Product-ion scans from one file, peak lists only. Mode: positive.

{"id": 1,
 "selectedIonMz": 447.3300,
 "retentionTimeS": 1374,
 "peak_mz": [294.9390, 397.3300],
 "intensity": [100, 9]}

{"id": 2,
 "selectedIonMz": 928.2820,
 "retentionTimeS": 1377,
 "peak_mz": [856.2080, 878.2820],
 "intensity": [100, 53]}

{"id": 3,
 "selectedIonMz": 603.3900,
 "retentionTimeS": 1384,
 "peak_mz": [102.1280, 553.3900],
 "intensity": [100, 3]}

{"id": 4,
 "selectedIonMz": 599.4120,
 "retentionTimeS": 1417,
 "peak_mz": [146.9800, 549.4120],
 "intensity": [100, 4]}

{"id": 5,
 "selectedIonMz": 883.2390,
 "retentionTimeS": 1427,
 "peak_mz": [832.2400, 833.2390],
 "intensity": [100, 84]}

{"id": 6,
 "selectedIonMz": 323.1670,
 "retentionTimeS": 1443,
 "peak_mz": [102.1280, 273.1670],
 "intensity": [44, 100]}

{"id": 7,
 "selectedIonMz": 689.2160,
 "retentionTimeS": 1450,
 "peak_mz": [610.1840, 611.1840, 638.2150, 639.2160],
 "intensity": [100, 52, 95, 55]}

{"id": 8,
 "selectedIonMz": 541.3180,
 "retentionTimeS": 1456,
 "peak_mz": [123.0920, 491.3180],
 "intensity": [100, 77]}

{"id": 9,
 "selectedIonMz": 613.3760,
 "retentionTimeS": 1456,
 "peak_mz": [397.3290, 461.2720, 487.3600, 505.3340, 525.4490, 563.3760],
 "intensity": [19, 74, 48, 100, 7, 100]}

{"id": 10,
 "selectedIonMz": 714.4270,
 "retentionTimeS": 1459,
 "peak_mz": [621.4170, 664.4270],
 "intensity": [100, 45]}

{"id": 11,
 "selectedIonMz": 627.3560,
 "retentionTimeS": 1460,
 "peak_mz": [242.2840, 315.1780, 433.2770, 447.2930, 490.3010, 577.3560],
 "intensity": [30, 100, 81, 77, 47, 44]}

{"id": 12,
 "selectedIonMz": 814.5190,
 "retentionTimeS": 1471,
 "peak_mz": [763.5170, 764.5190],
 "intensity": [100, 48]}

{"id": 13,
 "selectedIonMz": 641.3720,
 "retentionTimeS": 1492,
 "peak_mz": [146.9800, 591.3720],
 "intensity": [100, 43]}

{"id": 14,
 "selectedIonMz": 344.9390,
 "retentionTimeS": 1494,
 "peak_mz": [265.9620, 294.9390],
 "intensity": [100, 21]}

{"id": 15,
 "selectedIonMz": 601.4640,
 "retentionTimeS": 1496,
 "peak_mz": [389.2510, 551.4640],
 "intensity": [100, 10]}

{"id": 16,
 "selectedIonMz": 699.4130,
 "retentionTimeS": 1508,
 "peak_mz": [131.9620, 432.2580, 490.3010, 649.4130],
 "intensity": [100, 32, 21, 8]}

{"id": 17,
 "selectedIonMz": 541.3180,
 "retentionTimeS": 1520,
 "peak_mz": [90.9770, 226.9510, 294.9390, 491.3180],
 "intensity": [47, 100, 18, 14]}

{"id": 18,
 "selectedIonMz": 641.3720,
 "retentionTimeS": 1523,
 "peak_mz": [147.0360, 591.3720],
 "intensity": [100, 21]}

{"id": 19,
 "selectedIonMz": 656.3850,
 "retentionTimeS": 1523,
 "peak_mz": [164.1430, 389.2510, 577.3560, 606.3850],
 "intensity": [20, 100, 40, 40]}

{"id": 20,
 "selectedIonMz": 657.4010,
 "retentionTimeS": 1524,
 "peak_mz": [122.0960, 519.3140, 547.3450, 607.4010],
 "intensity": [100, 86, 74, 65]}

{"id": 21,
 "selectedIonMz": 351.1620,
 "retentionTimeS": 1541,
 "peak_mz": [273.1670, 301.1620],
 "intensity": [100, 13]}

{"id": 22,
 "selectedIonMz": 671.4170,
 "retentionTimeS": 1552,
 "peak_mz": [226.9510, 621.4170],
 "intensity": [100, 10]}

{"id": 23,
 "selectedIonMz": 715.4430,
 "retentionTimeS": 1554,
 "peak_mz": [178.1590, 665.4430],
 "intensity": [100, 29]}

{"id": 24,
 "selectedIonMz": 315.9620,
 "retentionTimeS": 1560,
 "peak_mz": [102.1280, 265.9620],
 "intensity": [100, 51]}

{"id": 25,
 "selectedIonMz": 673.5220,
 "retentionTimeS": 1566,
 "peak_mz": [592.3690, 623.5220],
 "intensity": [100, 38]}

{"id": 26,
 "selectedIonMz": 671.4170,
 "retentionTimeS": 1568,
 "peak_mz": [591.3720, 621.4170],
 "intensity": [100, 82]}

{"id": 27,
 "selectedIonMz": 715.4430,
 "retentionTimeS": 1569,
 "peak_mz": [301.1620, 359.2040, 374.2160, 487.3600, 535.3440, 665.4430],
 "intensity": [56, 36, 100, 24, 40, 47]}

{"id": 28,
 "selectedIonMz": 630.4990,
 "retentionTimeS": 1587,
 "peak_mz": [579.4950, 580.4990],
 "intensity": [100, 27]}

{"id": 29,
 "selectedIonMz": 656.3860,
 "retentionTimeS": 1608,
 "peak_mz": [605.3870, 606.3860],
 "intensity": [69, 100]}

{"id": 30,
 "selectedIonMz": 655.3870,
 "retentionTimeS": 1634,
 "peak_mz": [373.2200, 397.3290, 413.2670, 490.3010, 549.3600, 605.3870],
 "intensity": [83, 26, 20, 73, 100, 67]}

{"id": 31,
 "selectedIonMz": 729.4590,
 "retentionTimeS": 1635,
 "peak_mz": [491.3190, 505.3350, 547.3450, 591.3720, 664.4270, 679.4590],
 "intensity": [100, 78, 75, 49, 38, 34]}

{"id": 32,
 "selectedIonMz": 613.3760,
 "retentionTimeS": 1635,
 "peak_mz": [146.9810, 563.3760],
 "intensity": [100, 31]}

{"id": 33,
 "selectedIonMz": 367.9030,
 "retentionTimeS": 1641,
 "peak_mz": [249.9150, 317.9030],
 "intensity": [100, 76]}

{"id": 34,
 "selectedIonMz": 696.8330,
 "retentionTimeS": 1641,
 "peak_mz": [102.1280, 124.0870, 217.1050],
 "intensity": [100, 47, 9]}

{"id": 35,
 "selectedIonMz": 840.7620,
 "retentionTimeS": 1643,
 "peak_mz": [236.9070, 304.8940, 372.8820, 654.7870, 722.7740, 790.7620],
 "intensity": [48, 100, 25, 10, 9, 8]}

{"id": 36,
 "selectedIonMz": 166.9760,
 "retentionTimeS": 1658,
 "peak_mz": [104.0090, 116.9760],
 "intensity": [87, 100]}

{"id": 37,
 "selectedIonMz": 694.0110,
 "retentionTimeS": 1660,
 "peak_mz": [158.0030, 644.0110],
 "intensity": [100, 7]}

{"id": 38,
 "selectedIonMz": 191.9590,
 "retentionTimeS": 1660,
 "peak_mz": [97.9690, 141.9590],
 "intensity": [21, 100]}

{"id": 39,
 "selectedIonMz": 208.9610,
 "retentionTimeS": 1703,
 "peak_mz": [97.9690, 158.9610],
 "intensity": [100, 63]}

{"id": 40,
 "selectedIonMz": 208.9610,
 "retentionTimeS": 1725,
 "peak_mz": [141.9590, 158.9610],
 "intensity": [100, 20]}

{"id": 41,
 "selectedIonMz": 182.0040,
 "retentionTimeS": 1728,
 "peak_mz": [97.9690, 132.0040],
 "intensity": [100, 72]}

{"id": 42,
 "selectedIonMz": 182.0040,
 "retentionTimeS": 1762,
 "peak_mz": [97.9690, 132.0040],
 "intensity": [74, 100]}

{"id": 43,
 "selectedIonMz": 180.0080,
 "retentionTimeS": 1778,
 "peak_mz": [113.9640, 130.0080],
 "intensity": [58, 100]}

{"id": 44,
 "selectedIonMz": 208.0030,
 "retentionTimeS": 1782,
 "peak_mz": [141.9590, 158.0030],
 "intensity": [100, 55]}

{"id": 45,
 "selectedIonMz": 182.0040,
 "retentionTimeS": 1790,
 "peak_mz": [106.9920, 132.0040],
 "intensity": [100, 58]}

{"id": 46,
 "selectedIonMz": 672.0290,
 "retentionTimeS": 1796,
 "peak_mz": [146.0600, 622.0290],
 "intensity": [22, 100]}
